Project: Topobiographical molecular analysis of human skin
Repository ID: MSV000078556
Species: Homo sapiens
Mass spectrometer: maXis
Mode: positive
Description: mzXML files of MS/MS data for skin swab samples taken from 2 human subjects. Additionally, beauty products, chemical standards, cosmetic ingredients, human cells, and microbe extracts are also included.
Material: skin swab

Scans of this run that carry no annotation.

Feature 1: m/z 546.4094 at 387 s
<peak_mz>103.052 121.063 131.083 133.087 134.086 135.079 145.105 147.081 155.092 165.088 177.112 211.134 212.128 228.138 239.151 254.064 280.173 291.233 303.139 315.186 328.229 335.249 337.105 338.103 357.288 365.144 403.234 404.235 406.242 472.812 509.353 511.310 527.191 529.373 530.378 531.377</peak_mz>
<intensity>4.2 15.0 5.4 12.0 4.5 6.0 4.3 7.6 4.2 4.3 21.2 7.1 4.5 5.8 4.2 5.1 4.5 12.7 4.2 8.0 4.7 9.6 11.4 6.5 4.3 4.9 31.9 12.1 5.4 4.9 5.8 5.4 4.9 100.0 22.6 10.0</intensity>

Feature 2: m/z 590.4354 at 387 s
<peak_mz>107.048 112.080 112.995 115.057 117.072 124.080 133.089 163.112 177.119 190.110 208.955 221.136 227.172 228.126 253.200 257.248 283.728 291.226 300.183 324.190 339.953 353.211 380.278 381.186 404.280 433.282 447.257 448.261 485.350 529.372 560.384 573.399 574.410 582.862 586.863 588.403</peak_mz>
<intensity>17.9 12.1 11.6 23.2 11.6 15.3 10.5 11.0 10.5 11.0 12.1 10.5 10.5 10.5 11.0 11.6 13.2 22.1 14.2 11.0 13.2 11.0 16.8 13.7 11.0 11.0 18.9 14.2 13.7 11.0 11.6 100.0 24.2 11.6 11.6 16.3</intensity>

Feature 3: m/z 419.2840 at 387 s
<peak_mz>105.034 106.039 111.109 127.034 133.084 141.115 163.075 164.078 165.081 167.108 171.001 173.127 183.962 195.148 201.095 221.118 229.144 243.155 261.965 277.139 279.152 283.169 312.997 331.237 353.207 355.209 358.239 363.148 366.155 371.213 381.166 383.250 383.327 395.209 404.332 416.322</peak_mz>
<intensity>40.7 9.1 9.1 9.1 14.8 9.1 100.0 32.5 9.1 9.6 10.0 11.0 9.6 10.0 9.6 28.7 13.9 12.0 10.5 11.5 10.5 9.1 10.0 10.5 13.9 12.0 11.0 10.5 9.6 10.0 9.1 11.0 10.5 10.0 9.6 10.0</intensity>

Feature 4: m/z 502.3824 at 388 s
<peak_mz>89.040 104.062 121.062 126.126 133.085 150.073 163.082 165.092 175.100 177.113 185.132 196.994 205.196 232.992 247.203 248.094 248.210 253.130 271.152 291.227 297.166 305.174 313.184 335.262 359.205 360.209 393.240 414.745 424.229 425.294 473.296 483.804 485.349 486.349 487.340 499.338</peak_mz>
<intensity>6.6 5.8 6.1 6.6 15.7 6.1 7.2 7.7 7.2 7.4 6.6 7.2 7.4 6.1 15.1 6.9 6.1 6.6 6.6 20.1 6.6 9.4 6.1 14.1 69.1 16.2 7.2 6.1 6.1 7.7 14.1 6.3 100.0 30.9 14.1 6.3</intensity>

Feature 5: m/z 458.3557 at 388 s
<peak_mz>91.057 94.046 104.948 105.071 119.088 121.067 129.074 133.065 133.087 149.059 163.112 165.093 172.949 177.112 193.101 195.123 203.079 209.121 221.140 227.129 228.183 247.203 265.216 289.220 291.228 309.087 315.182 316.185 317.184 363.315 375.252 393.326 410.219 437.302 441.322 442.325</peak_mz>
<intensity>5.7 5.2 5.2 6.5 6.0 16.1 6.2 5.5 16.9 10.2 6.0 5.5 5.2 14.6 6.0 5.7 6.0 8.7 5.7 6.7 6.2 5.7 5.5 5.7 13.9 9.9 100.0 16.4 6.7 8.2 5.7 6.5 5.7 6.2 58.3 17.4</intensity>

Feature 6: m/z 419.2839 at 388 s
<peak_mz>93.046 102.065 105.033 111.080 120.088 135.086 141.110 150.095 163.076 164.084 165.082 177.111 182.087 183.081 183.967 187.139 194.202 220.129 269.112 291.188 307.178 348.296 353.206 368.171 377.233 385.288 399.323 416.302 417.189 417.289</peak_mz>
<intensity>11.1 8.1 43.8 8.9 8.5 11.1 8.9 9.4 100.0 31.5 7.2 10.6 8.5 12.3 8.5 10.6 9.4 8.1 8.9 10.2 8.9 8.1 6.0 11.9 8.1 8.9 8.5 8.1 8.5 9.8</intensity>

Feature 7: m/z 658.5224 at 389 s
<peak_mz>133.086 135.121 141.124 153.135 163.080 171.063 177.115 230.112 239.169 255.177 310.224 315.206 315.291 317.140 319.237 324.175 341.204 344.159 353.213 363.258 365.136 366.142 371.208 427.286 453.333 455.541 458.896 459.271 469.317 506.777 626.396 640.475 641.472 642.481 655.336 656.497</peak_mz>
<intensity>15.7 13.2 14.5 15.1 13.9 13.9 14.5 18.7 18.7 15.1 14.5 13.9 13.2 15.7 15.7 16.9 13.9 21.7 27.1 13.2 100.0 33.1 13.2 13.9 19.3 13.9 13.9 16.3 15.7 16.3 16.9 19.3 60.2 35.5 15.1 48.2</intensity>

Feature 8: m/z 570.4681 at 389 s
<peak_mz>111.082 117.057 117.092 133.053 133.083 142.093 161.059 177.114 201.022 202.086 207.054 208.128 217.056 221.135 229.142 233.199 243.149 265.162 269.886 271.266 315.289 328.255 337.103 371.228 377.333 395.221 450.763 503.309 528.022 538.837 539.490 551.411 553.432 553.490 554.439 568.441</peak_mz>
<intensity>13.9 13.9 13.3 13.9 27.3 18.2 14.5 26.1 14.5 16.4 21.8 18.2 14.5 28.5 15.2 16.4 15.8 23.0 13.9 17.6 24.2 13.9 23.0 32.7 14.5 13.9 13.9 14.5 16.4 16.4 17.6 69.1 100.0 23.6 49.1 54.5</intensity>

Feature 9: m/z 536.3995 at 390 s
<peak_mz>114.065 117.089 123.118 125.098 133.087 134.989 151.115 177.115 199.126 221.140 243.149 253.010 261.111 329.095 373.162 414.308 473.993 516.314 527.520 527.875 528.376 528.857 528.888 530.366 530.859 533.256 533.337 534.336 534.388 534.848</peak_mz>
<intensity>28.6 40.0 23.8 23.8 72.3 25.7 20.9 23.8 26.6 40.0 21.9 25.7 27.6 21.9 25.7 21.9 34.3 22.8 21.9 100.0 63.8 22.8 38.1 46.7 46.7 35.2 26.6 78.0 35.2 39.0</intensity>

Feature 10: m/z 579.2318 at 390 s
<peak_mz>105.034 106.041 145.021 149.060 150.068 163.075 164.079 168.101 183.210 185.215 193.086 194.090 199.122 210.121 221.116 232.128 246.135 254.159 255.203 295.691 323.223 341.103 342.094 353.226 364.772 365.273 530.762 545.391 571.294 571.905 572.419 574.380 574.891 576.418 577.322 577.429</peak_mz>
<intensity>49.9 6.7 7.3 100.0 7.8 63.3 14.6 7.0 7.0 6.5 27.2 7.8 7.0 7.0 11.3 12.9 8.4 6.5 7.8 7.3 7.3 7.3 9.2 6.5 6.7 6.7 6.7 7.8 7.0 16.7 7.0 10.2 10.8 9.4 8.9 7.0</intensity>

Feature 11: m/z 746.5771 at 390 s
<peak_mz>105.037 113.135 117.072 120.079 125.098 149.064 177.113 204.991 215.025 221.143 234.086 241.218 249.122 260.173 265.166 281.149 285.110 295.253 295.841 311.199 315.983 329.163 357.250 373.158 397.794 402.176 413.912 437.273 492.387 541.766 590.843 623.419 688.925 729.536 730.532 744.551</peak_mz>
<intensity>35.6 28.8 35.6 28.8 35.6 28.8 54.8 28.8 41.1 35.6 38.4 27.4 34.2 31.5 79.5 30.1 28.8 30.1 39.7 31.5 27.4 31.5 27.4 31.5 41.1 32.9 28.8 30.1 27.4 31.5 28.8 28.8 28.8 49.3 86.3 100.0</intensity>

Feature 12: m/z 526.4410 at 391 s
<peak_mz>133.087 155.100 175.097 177.113 178.114 179.121 221.135 222.142 227.125 233.077 243.165 245.137 246.144 261.174 269.177 271.269 279.180 287.188 298.745 314.737 315.286 316.291 327.202 331.222 403.234 403.338 445.295 506.360 507.385 507.393 508.388 509.356 509.405 510.404 517.331 524.410</peak_mz>
<intensity>18.0 8.7 15.5 35.9 8.1 8.1 13.0 8.1 11.1 8.4 14.6 12.1 13.3 10.8 11.1 9.0 10.5 11.1 8.7 8.1 20.7 12.7 23.8 11.5 8.1 8.7 13.0 10.8 12.1 14.6 17.7 9.0 100.0 17.0 8.4 23.8</intensity>

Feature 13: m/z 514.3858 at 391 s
<peak_mz>102.067 103.036 106.046 106.077 133.084 141.161 177.113 211.090 227.128 237.233 276.147 276.719 278.229 317.700 333.197 357.239 406.240 414.761 415.264 417.747 429.320 430.319 431.326 432.335 472.812 494.313 503.791 505.861 506.365 506.865 508.344 508.836 509.337 512.326 512.463 512.833</peak_mz>
<intensity>12.3 9.8 9.4 11.1 37.9 10.2 14.0 11.5 9.8 8.9 9.8 9.4 9.8 11.1 9.8 8.9 10.6 23.4 17.0 9.4 37.0 14.5 31.5 11.5 11.1 10.2 9.8 100.0 63.8 25.1 17.0 15.8 10.2 30.2 10.2 9.8</intensity>

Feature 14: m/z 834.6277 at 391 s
<peak_mz>131.081 133.085 145.100 147.123 154.077 177.124 178.119 179.060 227.076 243.143 263.167 263.244 265.138 289.166 333.183 396.689 397.176 411.311 423.194 437.285 464.303 493.332 523.117 531.256 532.263 645.903 669.577 682.059 721.356 746.406 754.664 777.323 791.461 817.593 818.585 832.612</peak_mz>
<intensity>17.6 19.4 25.0 24.1 25.0 19.4 17.6 23.2 17.6 21.3 17.6 19.4 17.6 22.2 17.6 20.4 19.4 37.0 17.6 18.5 17.6 20.4 18.5 100.0 45.4 22.2 25.0 18.5 24.1 28.7 23.2 24.1 18.5 23.2 19.4 25.0</intensity>

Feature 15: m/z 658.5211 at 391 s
<peak_mz>109.102 133.086 135.081 143.069 154.099 177.109 185.004 221.141 229.262 233.077 261.118 265.140 265.203 267.183 271.168 285.237 303.184 311.167 315.292 337.169 353.232 365.136 375.262 385.214 427.771 459.286 469.315 495.237 519.246 595.395 639.423 639.521 641.484 642.488 643.485 656.493</peak_mz>
<intensity>45.2 71.4 38.1 30.9 29.8 66.7 28.6 36.9 30.9 29.8 34.5 34.5 29.8 30.9 29.8 32.1 29.8 32.1 47.6 35.7 44.0 34.5 32.1 29.8 32.1 56.0 33.3 30.9 28.6 33.3 52.4 30.9 100.0 64.3 45.2 70.2</intensity>

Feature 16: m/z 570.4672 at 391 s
<peak_mz>107.081 113.128 124.082 133.087 141.168 145.071 149.059 159.115 163.028 177.110 199.247 211.131 239.089 285.093 309.188 337.096 371.226 372.223 383.255 383.292 395.205 418.759 429.249 429.318 468.331 471.308 480.804 548.292 551.418 552.410 553.431 554.436 555.435 567.328 568.440 570.460</peak_mz>
<intensity>10.5 9.2 11.8 14.3 8.8 10.1 8.8 8.8 10.9 17.7 11.3 9.2 9.7 9.2 9.7 15.1 34.4 12.2 10.5 9.7 9.7 9.7 16.8 9.7 9.7 9.7 9.7 9.7 48.3 14.3 71.4 27.3 9.2 9.2 37.0 100.0</intensity>

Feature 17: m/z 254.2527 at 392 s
<peak_mz>91.055 97.102 98.093 100.074 109.104 111.080 113.099 115.097 117.087 121.103 123.115 124.115 127.112 128.107 131.065 135.116 137.128 139.113 142.127 149.132 161.064 163.080 167.139 168.144 177.168 205.181 212.192 212.236 215.199 219.210 229.214 233.153 234.217 237.223 238.228 252.167</peak_mz>
<intensity>19.9 15.2 14.6 14.6 23.2 27.2 16.6 14.6 15.2 31.8 15.9 15.2 18.5 15.2 14.6 51.0 14.6 28.5 22.5 71.5 19.2 21.2 18.5 15.2 14.6 14.6 15.2 20.5 51.0 100.0 18.5 19.2 15.9 56.3 29.8 15.2</intensity>

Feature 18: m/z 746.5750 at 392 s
<peak_mz>77.875 97.100 133.084 160.969 165.168 191.103 211.145 221.137 227.235 250.169 252.125 280.176 283.155 294.226 313.259 315.168 327.200 369.286 407.244 421.252 447.333 483.368 484.369 485.377 487.305 547.328 558.644 563.008 584.798 727.537 729.462 729.534 730.540 738.805 744.554 744.986</peak_mz>
<intensity>4.1 6.0 4.4 4.3 5.3 3.9 4.3 10.2 4.1 4.9 4.3 4.4 6.0 4.1 3.9 4.6 4.4 3.9 3.9 4.3 4.3 100.0 32.9 7.2 4.1 6.0 4.3 5.1 4.4 6.1 5.1 16.7 7.3 4.1 5.1 4.1</intensity>

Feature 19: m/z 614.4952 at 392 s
<peak_mz>107.089 117.088 127.148 133.087 146.093 161.092 163.084 169.085 177.113 222.148 225.160 233.066 240.120 265.168 267.149 272.280 284.274 309.191 320.758 337.106 344.156 364.138 365.132 369.201 415.254 453.189 463.755 509.401 554.441 577.378 585.390 595.440 597.455 598.462 612.467 612.540</peak_mz>
<intensity>12.1 12.6 12.1 31.1 11.2 12.1 12.6 10.7 17.5 11.7 10.7 15.5 12.1 19.4 11.7 11.2 11.2 14.1 13.1 24.3 11.2 13.1 15.5 12.1 32.5 11.2 11.2 12.1 13.6 13.6 11.2 36.9 100.0 54.4 53.4 12.1</intensity>

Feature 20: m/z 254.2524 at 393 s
<peak_mz>99.082 100.078 103.076 107.085 109.100 111.082 112.113 114.093 121.100 123.116 125.101 128.106 135.118 137.130 139.113 142.122 149.132 151.148 153.134 153.165 156.140 160.994 163.149 178.167 184.169 201.171 212.199 212.233 213.922 219.211 220.215 231.095 233.205 236.239 237.219 238.222</peak_mz>
<intensity>18.8 29.9 26.5 34.2 22.2 29.1 19.7 21.4 29.9 34.2 22.2 52.1 40.2 28.2 21.4 20.5 33.3 18.8 19.7 20.5 40.2 23.1 25.6 29.9 29.1 19.7 19.7 19.7 19.7 100.0 35.0 21.4 19.7 29.9 96.6 29.1</intensity>

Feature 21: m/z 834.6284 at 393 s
<peak_mz>89.058 133.087 142.164 146.093 172.123 191.158 221.073 224.075 246.069 249.126 277.090 291.208 309.203 315.288 337.114 355.239 397.263 427.143 431.273 465.375 485.292 491.413 586.752 613.899 624.814 627.421 652.966 659.317 674.225 676.370 741.287 809.422 817.589 818.588 819.587 829.492</peak_mz>
<intensity>23.6 73.1 31.5 27.0 23.6 23.6 23.6 25.8 27.0 23.6 28.1 27.0 32.6 23.6 29.2 25.8 31.5 29.2 23.6 30.3 24.7 25.8 27.0 27.0 27.0 27.0 36.0 25.8 31.5 24.7 25.8 23.6 100.0 76.4 38.2 24.7</intensity>

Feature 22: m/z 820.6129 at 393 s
<peak_mz>109.026 109.107 115.078 117.093 133.084 139.080 175.093 177.111 189.110 199.149 207.177 221.136 255.232 259.954 304.008 310.193 339.077 365.223 374.150 383.865 393.183 398.247 404.201 450.788 521.425 635.391 637.994 671.008 801.511 803.578 804.578 805.589 817.595 818.447 818.497 818.594</peak_mz>
<intensity>31.0 26.4 25.3 36.8 39.1 27.6 39.1 71.2 26.4 34.5 26.4 46.0 26.4 29.9 27.6 48.3 28.7 28.7 29.9 31.0 27.6 28.7 27.6 32.2 32.2 26.4 26.4 27.6 28.7 100.0 40.2 26.4 46.0 28.7 28.7 37.9</intensity>

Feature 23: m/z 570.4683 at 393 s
<peak_mz>133.085 166.089 177.114 208.128 221.136 243.169 261.132 261.179 263.157 265.162 269.177 271.262 275.157 287.188 309.192 312.751 315.291 320.753 331.216 351.214 359.311 371.227 376.252 380.654 447.232 450.291 472.297 481.210 481.302 509.407 538.345 551.420 552.421 553.430 554.433 568.439</peak_mz>
<intensity>31.1 14.6 22.6 15.8 19.5 15.8 14.6 29.9 14.6 19.5 21.3 14.6 17.7 17.7 18.9 15.2 20.1 15.8 17.7 15.8 18.9 59.7 20.7 15.2 15.2 15.8 15.8 15.2 15.8 19.5 17.7 25.0 18.9 100.0 57.3 42.1</intensity>

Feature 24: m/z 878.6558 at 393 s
<peak_mz>114.133 116.986 117.094 133.088 177.105 183.216 189.121 196.124 199.025 201.011 223.130 271.276 281.252 356.105 394.162 468.240 480.247 489.312 491.377 506.893 516.829 526.187 565.308 599.195 603.187 617.906 622.307 623.468 635.390 685.511 703.472 734.326 756.549 832.350 845.526 861.617</peak_mz>
<intensity>30.9 27.9 41.2 67.7 27.9 30.9 30.9 32.4 27.9 27.9 33.8 27.9 27.9 29.4 38.2 39.7 27.9 32.4 29.4 30.9 27.9 27.9 33.8 29.4 35.3 30.9 32.4 27.9 32.4 33.8 32.4 29.4 27.9 36.8 27.9 100.0</intensity>

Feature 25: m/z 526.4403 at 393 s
<peak_mz>100.078 102.081 133.086 177.111 182.200 209.122 221.139 223.157 227.129 227.199 232.134 233.074 234.071 236.107 245.137 245.231 257.183 260.240 265.160 285.120 315.293 327.203 329.201 337.271 392.026 406.779 421.347 428.250 462.245 489.354 507.387 509.403 510.406 511.410 524.417 526.433</peak_mz>
<intensity>7.7 8.7 14.8 27.2 6.3 6.6 11.6 6.1 9.0 8.2 6.1 6.1 7.9 6.1 9.3 6.1 6.9 6.1 9.0 6.6 7.1 59.0 6.1 7.1 7.1 7.7 7.7 8.5 6.9 6.6 25.4 100.0 39.7 11.1 20.4 66.4</intensity>

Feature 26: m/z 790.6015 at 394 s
<peak_mz>116.061 133.087 139.111 154.074 161.120 177.111 221.138 228.174 237.132 249.179 263.147 271.263 274.969 284.922 315.287 316.277 337.101 351.199 353.219 400.265 431.224 450.345 543.169 558.893 581.298 585.390 591.347 631.282 737.530 761.918 773.560 774.563 785.488 787.465 787.499 788.558</peak_mz>
<intensity>10.0 25.7 12.2 10.0 9.6 24.3 31.3 9.6 9.6 11.3 10.0 17.4 12.2 10.0 24.3 10.4 10.0 10.9 17.4 10.4 16.1 10.4 10.0 10.9 11.3 10.4 17.4 10.9 10.0 10.4 100.0 50.0 10.9 19.6 18.3 28.3</intensity>

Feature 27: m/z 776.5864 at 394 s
<peak_mz>119.081 127.034 127.076 133.087 159.137 162.123 177.109 203.071 221.139 225.145 257.245 262.223 265.163 271.264 301.281 309.187 315.285 337.108 337.227 377.715 397.238 404.204 414.272 513.273 528.808 568.603 591.363 594.934 614.934 655.279 759.545 760.555 761.551 773.315 773.563 774.561</peak_mz>
<intensity>12.0 11.5 13.1 27.8 12.0 11.5 18.9 14.1 17.3 15.7 24.1 12.0 23.0 16.8 16.8 45.0 15.7 19.9 13.1 15.2 15.7 12.0 13.1 14.1 13.1 12.0 26.2 12.0 12.0 13.6 100.0 37.2 16.8 12.6 49.2 13.6</intensity>

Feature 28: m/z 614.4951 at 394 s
<peak_mz>98.099 111.118 133.086 150.070 158.096 161.115 166.092 175.097 175.134 177.115 221.138 251.810 252.166 255.086 262.132 265.160 271.263 272.265 296.926 309.198 310.196 311.206 315.291 337.106 353.214 415.258 416.260 447.367 507.309 513.260 555.331 582.364 597.459 598.455 599.462 612.468</peak_mz>
<intensity>5.2 5.4 11.2 5.6 5.2 5.2 6.0 6.0 5.2 11.4 12.3 5.8 6.5 4.9 5.4 12.0 12.0 7.3 7.3 6.7 4.9 4.9 15.3 29.3 6.9 26.2 5.8 5.2 6.2 5.4 5.2 7.3 100.0 26.2 11.0 6.2</intensity>

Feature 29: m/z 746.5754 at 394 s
<peak_mz>133.087 153.091 177.111 183.140 193.120 219.126 221.146 232.134 250.191 265.172 315.290 316.294 326.377 341.266 359.322 365.128 366.124 383.292 394.151 405.256 447.350 483.369 484.373 485.296 527.236 539.552 547.333 549.354 574.383 593.805 689.364 717.362 729.536 730.533 731.547 744.533</peak_mz>
<intensity>54.0 9.5 25.9 9.1 8.7 9.5 17.1 8.7 8.4 8.7 23.2 10.3 9.1 9.9 11.0 8.7 8.4 9.1 8.4 8.7 9.9 25.5 13.7 12.9 10.3 8.4 25.9 9.9 10.3 11.0 8.7 9.1 100.0 43.7 10.6 12.2</intensity>

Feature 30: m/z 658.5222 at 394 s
<peak_mz>116.963 133.085 136.074 147.116 162.103 183.210 199.108 221.044 222.142 244.167 249.158 257.144 291.195 301.217 315.174 315.285 321.111 327.070 348.733 353.211 365.134 434.090 438.363 439.162 451.316 489.238 563.400 595.404 641.487 642.481 643.500 648.406 648.943 655.463 656.395 656.498</peak_mz>
<intensity>15.3 38.8 17.6 13.5 15.9 12.4 12.9 13.5 18.8 16.5 12.4 12.4 12.4 13.5 14.1 20.6 12.9 12.9 13.5 13.5 30.0 14.1 14.1 12.9 18.2 12.9 12.9 14.7 100.0 27.1 14.7 12.9 13.5 13.5 14.1 24.1</intensity>

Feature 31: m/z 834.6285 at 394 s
<peak_mz>101.059 127.152 133.085 145.047 183.094 191.122 209.012 219.118 231.199 241.033 247.052 265.216 271.259 279.195 297.224 307.680 337.216 361.948 365.136 410.114 427.150 446.169 461.284 512.107 576.897 582.243 593.272 672.636 675.858 692.201 812.480 817.594 818.595 822.450 832.597 834.616</peak_mz>
<intensity>1.8 2.1 2.4 2.0 2.5 1.8 1.8 1.8 2.0 1.8 2.0 2.2 2.0 2.0 1.9 2.4 1.8 1.8 2.2 1.8 3.6 2.4 2.8 1.8 1.9 1.8 2.2 1.9 2.6 2.1 1.9 9.9 3.6 2.0 5.8 100.0</intensity>

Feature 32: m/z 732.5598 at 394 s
<peak_mz>117.089 120.084 131.070 133.087 151.115 159.102 177.114 185.223 205.141 221.138 222.142 224.045 257.243 265.167 271.264 309.193 315.291 316.294 322.163 333.125 365.137 407.332 485.285 510.404 547.340 563.348 580.374 671.508 672.496 685.496 697.515 715.520 716.525 717.526 729.534 730.532</peak_mz>
<intensity>14.0 11.6 9.6 39.6 10.8 9.6 38.4 10.8 11.2 41.2 16.8 9.6 21.6 29.2 16.0 14.8 12.4 12.0 12.0 10.8 13.2 10.0 17.6 12.4 22.0 10.0 11.2 10.4 14.4 10.4 10.4 100.0 42.4 18.0 41.6 21.2</intensity>

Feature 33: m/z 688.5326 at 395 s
<peak_mz>133.085 134.086 177.112 199.129 213.222 214.221 221.142 227.241 254.137 257.249 258.251 265.163 271.266 301.270 309.188 316.298 327.198 353.217 354.219 365.138 397.242 415.257 445.535 446.186 459.276 503.302 504.310 539.404 577.599 628.473 671.495 672.492 673.490 674.515 685.506 686.511</peak_mz>
<intensity>36.9 6.5 28.6 6.1 15.4 5.9 27.0 6.3 5.9 16.8 11.6 16.8 11.2 15.8 6.3 5.9 6.9 14.0 7.7 6.5 8.5 5.7 6.1 5.7 6.7 23.5 7.5 7.3 6.1 8.3 100.0 39.5 11.2 6.5 20.9 15.4</intensity>

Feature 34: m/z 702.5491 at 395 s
<peak_mz>105.037 111.121 133.088 163.077 177.112 183.208 216.041 239.147 265.165 271.259 279.199 295.697 309.189 315.238 315.290 337.100 343.158 349.402 365.140 371.233 378.330 384.212 395.794 397.233 441.267 459.274 485.302 503.309 504.302 597.462 615.358 652.326 685.510 686.509 687.512 700.504</peak_mz>
<intensity>6.2 10.2 16.1 8.5 14.0 8.5 5.9 8.1 15.5 10.4 5.5 5.3 7.4 5.3 12.7 9.6 7.4 7.0 17.0 6.2 6.8 5.5 5.5 6.8 7.0 5.3 6.4 11.3 7.2 6.4 7.4 5.5 100.0 46.9 10.2 5.7</intensity>

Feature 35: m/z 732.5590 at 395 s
<peak_mz>99.086 124.084 132.987 133.086 149.059 161.122 175.094 176.135 177.113 183.208 221.137 257.247 283.166 315.296 321.254 348.136 353.220 364.775 391.227 392.869 397.241 416.070 419.215 430.827 457.891 469.252 500.321 620.379 635.430 663.471 715.521 716.517 717.511 729.414 729.536 730.538</peak_mz>
<intensity>25.0 32.6 25.0 85.9 25.0 26.1 26.1 23.9 85.9 43.5 79.3 35.9 31.5 45.7 26.1 23.9 31.5 28.3 25.0 31.5 25.0 25.0 26.1 23.9 26.1 23.9 31.5 25.0 25.0 26.1 86.9 30.4 27.2 31.5 100.0 65.2</intensity>

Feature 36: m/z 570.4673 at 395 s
<peak_mz>99.118 127.150 133.087 149.030 155.093 177.110 188.104 189.048 209.107 218.098 221.138 223.162 265.165 265.203 271.269 283.168 289.197 309.190 315.285 327.198 368.186 371.231 372.225 399.259 400.285 480.787 482.301 515.750 538.334 551.409 553.431 554.432 555.444 560.807 568.438 570.459</peak_mz>
<intensity>4.0 3.7 16.7 4.0 4.3 24.3 4.5 4.2 3.9 4.8 12.5 3.9 9.2 4.8 6.4 4.0 4.3 4.2 7.7 5.9 4.2 18.7 9.3 4.2 4.3 4.8 3.9 4.2 3.9 5.0 79.7 28.5 7.9 4.7 9.8 100.0</intensity>

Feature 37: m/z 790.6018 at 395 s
<peak_mz>91.057 109.102 113.135 133.084 134.092 161.123 168.112 175.034 177.113 228.138 245.047 249.173 263.147 279.192 307.276 310.186 312.199 316.298 354.239 365.129 387.230 403.026 403.350 441.272 481.463 533.252 558.108 585.308 591.348 638.340 690.711 693.248 755.412 773.558 774.561 775.554</peak_mz>
<intensity>26.6 22.4 33.0 22.4 36.2 22.4 21.3 22.4 33.0 22.4 26.6 22.4 26.6 23.4 22.4 23.4 21.3 21.3 22.4 23.4 22.4 24.5 47.9 30.9 23.4 22.4 22.4 25.5 22.4 24.5 25.5 22.4 23.4 100.0 82.0 42.6</intensity>

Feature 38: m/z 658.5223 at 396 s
<peak_mz>133.086 146.110 161.117 175.093 177.113 183.210 199.126 219.118 221.138 223.153 227.233 228.240 235.131 265.169 271.261 283.172 309.187 315.192 315.293 316.290 327.204 353.212 354.216 365.139 371.242 397.241 459.282 561.398 597.457 626.371 641.482 642.486 643.480 656.490</peak_mz>
<intensity>19.4 3.3 4.4 4.8 10.2 5.8 3.5 3.1 10.8 3.1 3.4 3.3 3.1 5.2 9.0 4.5 10.8 3.0 8.5 3.7 3.7 4.5 3.8 6.4 3.5 6.3 16.6 4.0 4.4 3.0 100.0 46.4 3.1 7.2</intensity>

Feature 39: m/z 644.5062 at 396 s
<peak_mz>107.097 117.090 133.086 177.111 178.116 190.123 213.224 221.138 223.149 257.245 258.252 265.164 271.259 301.275 302.281 309.190 315.288 327.201 337.099 345.304 353.219 365.134 366.137 371.224 407.338 459.278 460.282 495.382 547.852 566.310 627.468 628.476 629.478 638.943 641.484 642.484</peak_mz>
<intensity>5.6 7.1 49.8 21.3 10.0 5.4 7.3 9.8 5.8 15.0 7.5 13.1 7.3 14.8 6.5 11.3 9.8 11.3 10.8 8.8 7.1 18.1 5.6 7.1 6.3 41.3 6.2 9.0 7.7 6.7 100.0 29.8 9.0 7.3 16.5 9.0</intensity>

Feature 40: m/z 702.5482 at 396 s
<peak_mz>131.068 133.085 134.105 175.092 177.112 183.214 227.064 265.076 265.169 271.265 273.152 277.172 296.193 315.287 327.218 353.016 353.223 359.218 365.138 373.266 404.344 433.228 457.236 491.388 503.312 504.308 509.410 553.423 564.273 605.437 612.895 684.491 685.241 685.510 686.511 687.532</peak_mz>
<intensity>8.0 34.6 8.3 8.6 33.2 8.0 8.6 9.3 10.0 14.5 8.0 9.0 11.8 11.4 9.0 8.6 9.7 8.0 28.0 8.0 8.3 8.0 8.6 12.8 14.9 8.6 8.6 9.3 10.4 8.0 8.3 8.3 8.3 100.0 39.4 10.4</intensity>
